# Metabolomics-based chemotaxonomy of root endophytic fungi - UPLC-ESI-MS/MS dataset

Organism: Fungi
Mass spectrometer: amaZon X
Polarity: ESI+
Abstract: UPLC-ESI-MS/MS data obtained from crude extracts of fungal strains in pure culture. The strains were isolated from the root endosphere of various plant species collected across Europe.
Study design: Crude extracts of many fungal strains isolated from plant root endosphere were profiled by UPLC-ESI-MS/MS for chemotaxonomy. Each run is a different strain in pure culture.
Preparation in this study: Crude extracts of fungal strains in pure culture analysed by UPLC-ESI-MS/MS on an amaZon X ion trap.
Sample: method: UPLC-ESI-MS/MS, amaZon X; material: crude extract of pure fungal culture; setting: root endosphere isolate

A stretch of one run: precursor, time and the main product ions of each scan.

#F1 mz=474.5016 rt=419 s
456.2046,100; 438.1981,45; 457.1883,30; 439.2037,10; 410.2258,10;
414.2126,7; 428.2763,7; 420.1863,6; 291.1897,5; 455.2697,4;
292.1812,4; 412.2899,4; 421.2618,4; 395.1982,4; 458.1743,4;
396.2058,4; 273.2197,3; 337.2133,3; 413.2341,3; 252.1015,3;
172.1402,3; 293.2248,3; 397.2765,3; 430.3006,3; 309.1384,2;
333.1206,2; 388.2044,2; 372.1677,2

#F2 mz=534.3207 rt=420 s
474.2163,100; 456.2335,66; 475.2375,25; 457.2182,18; 516.1569,15;
438.1948,8; 390.2223,8; 439.2064,7; 517.1723,4; 492.1598,4;
515.2512,4; 473.2245,3; 434.1859,2; 474.8732,2; 430.2470,2

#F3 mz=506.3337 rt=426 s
488.1852,100; 489.1374,28; 470.1858,12; 390.2239,6; 452.2326,5;
372.2827,4; 471.2170,4; 391.2112,3; 453.2396,3; 434.2408,2;
490.1652,2; 424.2476,2

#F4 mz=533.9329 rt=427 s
472.2160,100; 474.1786,80; 454.2059,63; 490.2124,56; 473.2088,48;
456.2235,40; 514.1599,33; 517.2238,25; 491.1918,23; 515.1738,21;
516.2338,17; 436.2466,12; 475.2337,9; 496.1901,8; 492.2604,8;
455.0772,7; 457.1445,7; 335.0909,7; 445.3050,7; 292.1210,7;
279.0422,7; 474.9312,7; 455.2649,7; 488.1480,7; 524.1194,6;
393.2425,6; 442.2425,6; 470.1786,5

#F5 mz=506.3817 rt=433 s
488.1836,100; 272.0695,55; 489.1430,30; 254.0661,13; 470.2133,11;
273.1083,8; 390.1956,8; 372.2050,7; 471.1932,6; 452.1941,5;
487.2693,5; 490.2185,5; 257.1375,4; 424.2059,3; 373.2533,3;
442.2659,3; 458.3045,2; 255.0823,2

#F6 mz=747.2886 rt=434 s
685.2269,100; 686.2487,69; 729.3473,54; 728.2907,50; 727.2649,29;
687.2945,27; 730.3436,26; 745.3505,19; 668.3168,15; 684.3274,12;
215.2116,11; 401.1464,10; 589.2680,10; 472.2736,9; 667.1575,9;
744.3303,8; 669.3165,8; 411.1489,8; 385.1556,7; 726.1641,7;
403.2071,7; 715.1439,7; 575.1807,7; 473.1802,7; 379.2603,6;
570.3291,6; 710.3505,6; 410.1437,6

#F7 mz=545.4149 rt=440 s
489.1914,100; 486.2234,56; 528.1660,53; 527.1558,47; 485.1989,37;
490.1672,36; 499.2182,21; 457.2782,21; 529.2355,17; 517.2297,16;
526.2433,15; 361.2233,12; 509.1606,11; 487.1821,11; 518.1808,11;
491.1656,11; 458.2827,10; 468.1747,10; 501.2392,10; 502.2059,9;
459.2706,9; 484.2779,8; 510.1752,8; 500.2226,7; 472.1988,7;
454.1831,7; 208.1361,6; 483.1732,5

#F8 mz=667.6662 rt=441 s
607.1979,100; 651.2386,56; 608.2673,47; 649.2908,40; 650.2113,27;
648.2263,26; 472.1888,20; 609.2037,20; 633.2250,10; 369.2073,10;
621.2194,9; 486.2279,9; 631.3043,9; 440.1728,8; 387.1803,7;
546.3358,7; 622.1396,7; 444.3088,7; 473.2884,7; 538.1400,7;
606.0408,7; 639.3107,7; 620.0245,6; 496.2208,6; 547.2037,6;
410.2357,6; 534.1404,6; 632.2371,6

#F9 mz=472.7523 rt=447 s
454.2031,100; 436.1905,37; 455.2015,36; 444.2407,19; 426.2655,16;
437.2003,13; 456.2311,10; 445.2256,7; 408.2147,7; 289.1297,6;
428.2532,6; 412.2098,5; 411.2485,5; 414.1813,5; 427.2444,4;
390.2017,4; 332.1747,4; 358.2059,4; 292.1602,4; 438.1864,4;
290.1823,3; 317.1403,3; 410.2640,3; 409.2326,3; 307.1788,3;
416.2158,2; 418.1544,2; 249.1005,2

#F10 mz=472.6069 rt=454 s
454.1943,100; 455.2166,49; 436.2048,33; 456.2504,23; 437.2460,19;
453.2629,16; 426.2999,12; 428.2630,8; 438.1866,8; 427.2521,6;
408.2224,6; 444.1773,6; 412.2519,5; 289.1753,5; 414.1943,5;
445.1961,4; 366.1682,4; 410.2057,4; 418.2575,3; 370.2131,3;
419.2790,3; 317.1686,3; 308.1447,3; 429.1910,3; 411.1838,3;
388.1587,3; 344.2161,3; 435.2068,3

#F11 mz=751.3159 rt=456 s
387.1698,100; 731.3293,56; 733.2705,47; 732.2715,43; 734.2490,23;
620.2701,23; 534.1406,16; 749.3303,15; 733.4423,14; 714.3290,13;
719.3302,13; 713.2492,13; 689.2606,12; 691.2739,11; 732.9997,11;
731.9686,11; 715.2910,11; 717.2970,10; 702.2412,10; 589.3643,10;
703.0576,10; 745.3821,8; 579.0587,8; 690.1966,8; 388.1633,8;
610.2175,7; 562.2203,7; 401.1842,7

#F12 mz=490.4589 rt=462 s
472.1987,100; 454.2246,65; 473.2218,31; 455.2312,20; 436.2013,16;
471.2471,15; 474.2433,11; 444.2542,10; 426.2431,10; 442.1875,7;
437.2974,7; 470.1917,6; 456.2241,6; 307.1817,6; 418.1772,5;
445.2850,5; 410.2050,4; 411.2012,4; 446.2589,4; 289.1406,4;
278.1792,4; 309.1354,3; 428.2066,3; 320.1771,3; 453.2092,3;
443.2826,3; 353.2075,3; 427.2707,3

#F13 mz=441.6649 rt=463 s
423.2634,100; 279.1535,61; 422.1972,47; 405.2255,29; 424.2417,26;
393.1667,26; 425.3252,23; 321.1818,21; 331.1772,12; 207.0734,12;
285.1613,12; 413.3760,12; 381.2215,10; 406.2351,10; 353.1245,10;
383.1552,10; 395.1538,9; 251.1864,9; 325.1935,9; 149.0982,8;
395.3439,8; 345.2170,8; 295.2400,8; 269.1611,8; 411.2144,8;
355.2220,8; 172.0466,7; 305.8969,7

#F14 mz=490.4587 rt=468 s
472.1756,100; 454.2301,59; 473.2088,38; 471.2648,25; 455.2530,16;
436.2760,13; 444.2364,10; 426.2428,9; 320.1548,8; 437.1715,8;
307.1705,7; 456.2419,5; 474.2494,5; 429.2565,5; 430.2065,5;
445.2943,4; 427.1997,4; 289.1180,4; 317.1981,4; 453.2934,4;
281.1275,3; 325.2320,3; 279.1739,3; 291.0817,3; 408.2427,3;
337.2397,3; 428.1864,3; 268.1523,3

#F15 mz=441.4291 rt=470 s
423.2352,100; 422.2436,65; 405.2334,32; 424.2653,26; 415.2183,15;
225.1140,10; 227.1820,10; 299.1903,9; 243.1324,9; 404.1305,8;
387.2425,8; 283.1584,8; 404.3297,8; 411.2230,8; 247.1374,7;
241.2282,7; 269.1962,7; 353.2366,7; 406.2491,6; 393.1959,6;
342.2062,6; 378.2065,6; 257.1996,6; 316.1819,6; 377.2969,6;
317.1951,6; 325.1253,6; 343.0540,5

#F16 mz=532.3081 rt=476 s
472.1756,100; 490.1830,60; 473.1996,35; 514.2428,32; 454.2137,23;
513.2826,19; 515.2646,17; 491.2121,16; 455.1990,10; 496.2356,8;
436.1847,8; 497.1779,7; 471.1193,7; 453.3730,5; 489.2484,5;
501.2257,4; 516.2411,4; 426.1579,3; 405.2143,3; 427.2855,3;
485.2861,3; 504.3876,3; 443.4083,3; 488.2502,3; 460.3781,3;
503.3301,3; 428.3106,3; 446.1891,3

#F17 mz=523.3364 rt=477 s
343.2629,100; 345.2787,19; 344.2871,19; 505.1548,11; 504.3356,11;
203.0592,10; 506.2637,8; 361.2681,6; 507.2910,4; 491.1586,3;
488.2728,3; 461.2833,3; 463.2378,3; 490.0225,2; 479.2958,2;
347.3153,2

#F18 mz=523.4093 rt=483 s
343.2396,100; 344.2444,22; 345.2574,19; 504.1938,16; 505.2116,14;
203.0313,11; 503.2068,10; 361.2295,10; 461.2497,7; 506.2128,6;
462.2736,5; 477.1789,5; 507.1973,5; 479.2233,4; 378.2066,4;
347.3533,3; 463.2092,3; 487.1665,3; 419.1235,3; 476.1677,3;
395.1188,3; 337.1404,3; 467.3939,2; 478.1351,2; 443.1873,2;
475.2544,2; 442.3532,2; 363.3755,2

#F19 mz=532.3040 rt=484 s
472.2253,100; 473.1974,29; 454.2570,26; 488.1805,26; 514.2097,25;
490.1775,19; 515.2153,12; 489.1899,9; 455.2283,8; 491.2380,7;
513.2740,7; 512.2469,7; 470.2256,7; 436.3267,5; 496.2444,4;
471.2407,4; 486.1839,2; 426.1993,2; 501.1878,2; 516.1852,2;
487.2216,2

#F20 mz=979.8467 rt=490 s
919.3630,100; 920.3181,61; 396.0799,37; 901.2961,24; 666.2452,20;
667.2390,13; 902.3126,11; 859.3413,9; 381.0630,9; 869.3427,8;
428.1218,8; 397.0764,7; 962.3898,7; 961.2966,6; 860.3527,6;
363.0316,5; 648.2240,4; 752.2427,3; 472.2067,3; 446.1897,3;
630.2908,3; 870.1682,3; 418.0507,3; 382.0425,3; 751.2059,3;
887.3467,2; 364.0121,2

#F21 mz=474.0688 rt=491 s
454.2100,100; 455.2446,43; 456.2138,33; 436.2238,18; 426.2299,10;
457.1798,9; 437.1746,8; 384.1579,7; 408.2135,7; 438.2477,7;
428.2297,7; 427.2221,7; 414.2847,6; 402.1457,6; 412.2392,5;
229.1296,5; 289.1282,4; 430.2602,4; 411.2065,4; 429.3014,4;
403.1928,4; 309.1667,3; 390.1439,3; 391.2102,3; 290.2109,3;
356.1517,3; 385.2011,3; 439.2396,3

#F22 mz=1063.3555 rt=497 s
472.2293,100; 473.2012,55; 454.2296,32; 455.2274,22; 532.2113,19;
533.1714,9; 436.2261,7; 514.1874,7; 437.2027,6; 1004.3097,6;
426.2510,6; 490.1875,5; 474.2044,4; 515.1748,3; 428.3043,3;
1003.3709,3; 1002.9081,3; 408.2232,3; 427.3020,3; 491.2704,2;
410.2388,2; 409.2765,2

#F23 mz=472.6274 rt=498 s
454.2090,100; 455.1796,37; 436.2141,23; 426.2252,15; 437.2632,11;
408.2482,6; 428.3066,6; 456.2467,5; 292.1795,5; 410.1876,4;
289.1619,4; 290.1527,4; 427.2614,3; 307.1908,3; 444.2596,3;
412.1980,3; 252.1148,2

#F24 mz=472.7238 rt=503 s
454.2352,100; 456.2131,67; 455.2209,37; 438.2304,21; 436.2214,20;
414.2008,12; 437.1994,11; 426.2247,10; 428.2281,8; 427.2597,6;
408.2210,5; 412.2372,4; 291.1831,4; 292.1128,4; 289.1316,4;
432.2218,4; 307.1290,4; 396.2283,3; 390.1374,3; 409.1864,3;
444.2549,2; 410.3671,2

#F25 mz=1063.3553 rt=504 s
472.2218,100; 529.1252,54; 454.2109,41; 532.1853,22; 530.1501,19;
782.1232,11; 963.3754,10; 903.3177,10; 436.1945,8; 964.3489,7;
514.2312,7; 904.2267,7; 426.2205,7; 1003.1288,6; 587.1012,6;
473.1928,5; 1002.2187,5; 1000.3433,5; 490.2606,5; 1001.3694,4;
531.0883,4; 783.1533,4; 586.1414,3; 965.2763,3; 527.0511,3;
428.2837,3; 1044.2275,3; 438.1837,3

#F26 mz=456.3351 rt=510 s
440.2249,100; 412.2482,51; 422.2564,17; 438.2327,11; 430.2172,11;
439.2900,11; 293.2065,9; 414.2490,7; 437.1995,6; 275.1953,6;
436.2147,6; 364.1983,4; 397.2697,4; 240.1360,4; 268.1559,4;
321.2002,4; 415.2128,3; 384.2951,3; 348.1573,3; 303.1712,3;
396.2403,3; 334.1794,3; 346.1976,3; 295.2003,3; 398.2859,3;
284.1839,3; 370.2026,3; 394.3032,3

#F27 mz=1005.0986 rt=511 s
529.1228,100; 527.1667,42; 984.3697,28; 530.1581,20; 985.3887,18;
942.3330,18; 588.1793,16; 986.4526,16; 528.1499,14; 907.3962,13;
586.1746,13; 987.2497,12; 472.2028,10; 1002.3826,10; 587.1172,9;
944.3787,9; 471.1465,8; 971.3471,8; 438.2019,8; 440.1386,8;
906.3713,8; 943.3937,8; 437.1107,7; 553.1072,7; 786.1560,7;
736.7360,6; 983.7722,6; 493.0970,6

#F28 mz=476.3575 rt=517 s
458.2308,100; 459.2560,37; 457.2929,26; 258.0999,20; 440.2702,16;
441.2769,9; 240.1139,9; 456.3070,8; 439.2896,5; 415.3085,5;
432.2735,4; 412.2976,4; 430.2369,3; 413.2714,3; 417.3442,3;
433.2379,3

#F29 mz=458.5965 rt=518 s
441.2475,100; 440.2378,51; 439.2966,47; 423.3031,30; 442.2267,24;
412.2437,17; 422.2440,14; 413.2798,12; 421.2880,8; 411.2637,7;
397.2416,6; 240.1440,6; 415.2438,6; 207.1264,5; 424.2810,4;
385.2410,4; 269.2588,4; 257.2679,4; 183.1246,4; 343.2878,4;
404.3792,4; 241.1212,4; 405.2817,4; 293.2122,4; 438.2325,3;
255.2696,3; 359.2744,3; 301.1149,3

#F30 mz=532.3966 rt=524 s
472.2208,100; 454.2042,44; 514.2017,37; 473.1820,28; 436.2502,26;
515.1686,12; 490.1958,12; 455.1612,10; 256.1150,9; 496.1641,7;
437.2142,6; 513.2612,3; 426.2256,3; 444.2704,3; 491.2011,3;
418.2357,3; 257.1232,3; 299.2150,2; 474.1913,2; 281.2185,2;
455.2788,2; 318.0786,2

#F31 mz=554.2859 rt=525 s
535.3405,100; 494.1898,49; 536.2747,43; 505.3588,35; 517.3607,33;
495.2275,21; 518.3542,21; 469.2122,19; 537.2529,17; 523.2992,17;
373.2793,16; 263.1742,15; 507.3104,13; 277.1702,13; 509.3596,12;
357.1480,11; 525.3198,11; 358.1521,10; 289.2217,10; 506.2520,9;
323.2100,8; 261.1356,8; 381.1317,8; 181.1447,7; 375.2627,7;
317.2014,7; 289.0261,7; 398.1611,7

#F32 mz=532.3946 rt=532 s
472.2176,100; 473.2225,35; 454.2371,31; 514.1896,31; 515.2283,18;
490.2031,17; 513.2684,12; 491.1727,8; 471.3111,7; 436.1971,7;
455.2201,6; 516.2783,6; 496.2042,4; 488.3263,4; 497.2282,3;
387.2696,3; 437.2638,3; 443.2540,3; 470.2626,3; 512.2297,3;
256.0597,3; 415.2288,3; 498.2756,2; 486.2020,2; 485.2010,2;
429.1939,2; 489.1213,2; 495.2456,2

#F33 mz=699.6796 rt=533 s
681.3447,100; 663.3400,41; 682.3029,39; 595.3207,22; 651.3134,20;
664.3475,20; 645.3560,15; 577.3373,15; 652.2878,11; 596.3212,8;
633.2952,8; 587.2812,7; 559.3392,7; 680.3911,7; 547.3236,6;
638.2530,5; 627.3413,5; 381.3071,5; 527.2252,5; 679.3953,5;
301.1479,4; 578.2647,4; 646.3339,4; 579.3031,4; 399.3356,4;
560.2775,4; 565.3643,3; 639.2142,3

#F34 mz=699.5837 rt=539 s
681.3264,100; 682.3018,42; 663.3419,39; 587.2921,34; 679.3620,26;
680.2932,19; 595.3240,18; 577.3011,14; 638.2389,13; 651.3153,13;
664.3212,12; 645.3757,10; 588.3177,9; 596.2712,8; 639.2537,8;
669.2874,8; 662.2986,7; 661.3053,7; 646.3582,6; 557.2854,6;
593.3257,5; 640.3038,5; 652.2157,5; 633.3318,5; 545.2847,5;
667.2597,5; 594.3110,4; 579.2355,4

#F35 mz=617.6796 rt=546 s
599.2811,100; 514.2677,41; 600.2690,39; 538.2441,25; 515.2640,14;
398.2007,9; 539.2523,8; 459.1870,7; 601.3337,5; 356.1634,5;
556.2595,4

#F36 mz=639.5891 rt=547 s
568.2537,100; 536.2684,82; 578.2402,79; 569.2975,36; 537.2999,26;
579.2466,22; 621.2642,15; 506.2625,10; 570.2990,10; 595.3099,10;
538.2664,8; 465.2301,6; 591.3513,5; 580.1427,5; 620.3112,5;
534.3121,5; 622.3197,5; 528.2235,4; 592.2310,4; 581.1799,4;
378.0867,4; 507.2366,4; 481.1345,3; 580.3258,3; 526.1782,3;
594.1026,3; 602.0483,2; 432.3655,2

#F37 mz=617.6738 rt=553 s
601.2083,100; 599.3080,96; 488.2040,76; 600.3178,45; 506.1857,40;
514.2756,35; 602.1523,33; 538.2875,23; 529.1784,19; 489.2057,18;
598.2939,17; 507.2046,14; 401.1736,12; 571.1238,11; 515.3088,11;
201.0813,8; 572.1042,8; 539.2999,7; 402.2388,7; 589.1396,6;
356.2085,6; 390.2969,6; 372.1923,6; 470.1722,5; 459.2425,5;
583.1695,5; 480.1780,5; 329.1710,4

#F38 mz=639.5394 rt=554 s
528.1921,100; 529.2017,37; 568.2808,13; 536.2663,13; 622.2394,12;
404.1163,12; 578.2373,9; 619.3026,9; 620.2511,8; 621.2156,7;
530.2013,7; 537.3097,6; 405.1379,5; 579.2605,4; 580.2389,4;
603.2550,4; 574.1136,3; 569.2277,3; 357.1342,3; 565.1681,3;
591.1932,3; 356.0220,2; 595.3866,2; 485.0768,2

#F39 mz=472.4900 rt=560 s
454.2130,100; 455.1956,29; 426.2262,12; 436.1989,8; 456.2229,6;
427.2468,5; 310.1644,5; 437.2701,4; 408.1888,4; 444.2068,4;
428.2199,3; 414.1761,3; 317.1661,3; 409.2691,3; 412.2886,3;
430.2642,3; 289.1619,3; 429.2358,3; 307.1090,2; 411.1708,2;
290.2136,2; 366.1244,2; 363.1080,2

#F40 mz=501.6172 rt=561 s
483.2726,100; 484.3176,79; 482.2798,65; 486.3060,45; 440.1812,34;
485.2769,31; 385.2655,19; 331.2524,16; 441.2600,14; 439.3729,13;
473.2728,13; 470.4001,12; 456.3026,12; 472.1867,12; 282.1069,12;
201.0182,11; 389.3041,11; 427.2316,11; 388.1435,11; 457.3032,11;
471.2795,10; 349.2010,10; 223.0535,9; 305.1577,9; 239.0651,9;
453.3497,9; 307.1705,9; 414.1437,9

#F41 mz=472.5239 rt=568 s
454.2024,100; 456.1913,76; 455.1767,26; 453.3308,17; 436.1986,15;
426.2504,12; 428.2574,12; 438.2899,10; 414.1796,10; 342.1528,9;
444.2446,8; 408.2027,7; 410.2345,7; 358.1678,6; 343.2057,6;
402.2227,6; 413.2145,6; 429.2754,6; 427.2491,5; 411.2289,5;
266.1646,5; 294.1979,5; 430.2712,5; 309.1891,5; 412.2715,5;
437.3045,4; 310.1538,4; 384.1585,4

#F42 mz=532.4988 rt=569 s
472.2099,100; 530.2069,65; 454.2276,28; 473.2087,28; 514.1885,12;
455.2296,9; 490.1954,9; 513.3090,8; 436.2861,5; 515.2300,5;
512.3386,4; 428.2134,3; 471.2841,3; 474.2120,3; 470.1875,3;
496.2223,2; 516.2513,2; 427.3553,2; 408.1722,2

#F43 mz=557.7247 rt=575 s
521.4069,100; 539.3146,92; 540.3685,33; 538.1968,30; 522.4380,25;
503.4025,12; 423.2726,10; 409.2846,10; 539.5524,9; 415.3452,9;
237.1657,7; 425.3818,7; 398.2887,6; 523.3971,6; 369.3209,6;
541.3757,6; 265.2890,6; 447.3383,6; 504.4516,5; 359.3596,5;
197.1073,5; 279.0680,5; 465.2998,5; 401.4134,5; 299.3326,5;
363.3241,4; 469.3301,4; 255.1696,4

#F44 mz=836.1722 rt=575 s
817.7311,100; 799.6295,84; 555.3815,60; 818.6357,52; 557.4119,52;
782.6426,34; 800.6664,34; 781.6336,31; 665.5063,29; 725.4745,23;
519.3743,22; 613.3080,21; 461.3695,21; 391.2856,20; 652.5479,20;
491.2798,18; 540.1277,18; 533.3900,18; 653.5393,17; 389.4167,17;
651.5356,17; 818.2965,16; 631.3074,16; 363.2025,16; 723.5296,16;
591.3514,16; 421.4247,15; 751.5844,15

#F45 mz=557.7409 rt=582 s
513.1193,100; 538.2635,42; 539.3173,24; 540.2665,15; 511.1671,12;
521.3485,11; 541.2983,10; 495.3118,9; 512.1417,9; 497.3495,7;
471.2391,6; 510.2381,5; 498.2571,5; 472.3508,4; 494.2922,3;
537.3423,3; 473.3232,3; 487.2711,3; 455.2523,2; 529.3190,2;
503.3289,2; 447.3158,2; 468.1682,2; 469.1856,2; 496.1729,2;
522.3214,2; 313.2383,2; 542.2289,2

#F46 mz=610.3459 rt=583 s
552.2322,100; 317.2415,75; 593.2290,19; 592.2415,14; 332.1208,13;
591.3259,11; 590.2880,10; 392.1957,6; 498.2712,6; 333.1212,5;
594.3180,5; 575.3130,5; 539.2263,4; 565.2297,4; 540.2009,4;
509.4247,4; 608.2614,4; 440.1954,4; 331.1605,4; 592.3573,3;
553.1548,3; 573.2823,3; 548.2980,3; 499.1971,3; 371.1778,3;
497.4422,3; 330.1225,3; 443.2110,3

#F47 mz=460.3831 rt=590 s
442.2321,100; 443.2518,47; 441.2831,38; 424.2530,38; 444.2451,18;
374.2095,13; 425.2309,10; 256.0803,8; 172.0576,8; 399.2315,8;
254.1207,6; 423.3465,6; 335.2222,6; 251.2572,6; 401.3122,5;
349.1907,5; 303.2145,4; 426.2787,4; 241.1750,4; 287.2027,4;
406.2629,4; 407.1344,4; 227.1723,4; 387.1905,4; 405.2505,4;
249.1450,4; 397.2493,4; 368.2840,4

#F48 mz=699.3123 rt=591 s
681.3309,100; 679.3467,26; 663.3591,25; 680.3595,19; 682.3264,18;
577.3216,14; 595.2617,11; 651.3709,10; 645.3691,9; 578.3506,7;
664.3680,7; 652.2830,6; 593.2542,6; 661.2750,6; 559.3535,5;
638.2322,5; 627.2551,5; 682.4981,5; 563.2363,5; 633.3618,5;
669.3170,4; 579.2565,4; 596.3063,4; 639.2681,4; 399.2935,4;
646.2628,4; 667.2469,3; 655.3661,3

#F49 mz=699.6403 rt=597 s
681.3292,100; 663.3476,49; 682.3055,38; 664.3397,23; 577.3625,23;
645.3768,18; 595.3038,17; 578.3318,12; 646.3617,11; 651.3774,11;
399.2869,6; 559.3960,6; 301.1365,6; 596.2878,6; 627.2650,6;
579.2108,6; 560.3796,5; 628.3495,4; 652.3378,4; 525.2340,4;
683.4000,4; 565.3186,3; 381.3371,3; 561.2649,3; 549.2622,3;
580.2797,3; 543.2382,3; 265.0600,3

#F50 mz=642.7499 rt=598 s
349.1306,100; 348.1048,98; 350.1118,71; 566.2249,38; 626.1367,20;
402.9894,19; 624.2007,18; 623.3707,16; 514.1868,15; 572.2341,15;
568.0879,14; 515.2598,14; 351.1813,14; 571.1578,14; 329.1597,13;
585.1774,12; 366.0894,12; 318.0721,12; 402.4117,9; 317.3344,9;
599.3075,9; 346.0678,9; 282.1468,9; 527.1454,9; 366.8438,8;
370.9597,8; 197.9594,8; 347.1137,8

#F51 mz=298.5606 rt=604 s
279.1165,100; 280.1779,76; 271.2722,59; 278.2763,59; 278.0841,54;
265.1769,36; 279.2931,14; 112.9492,10
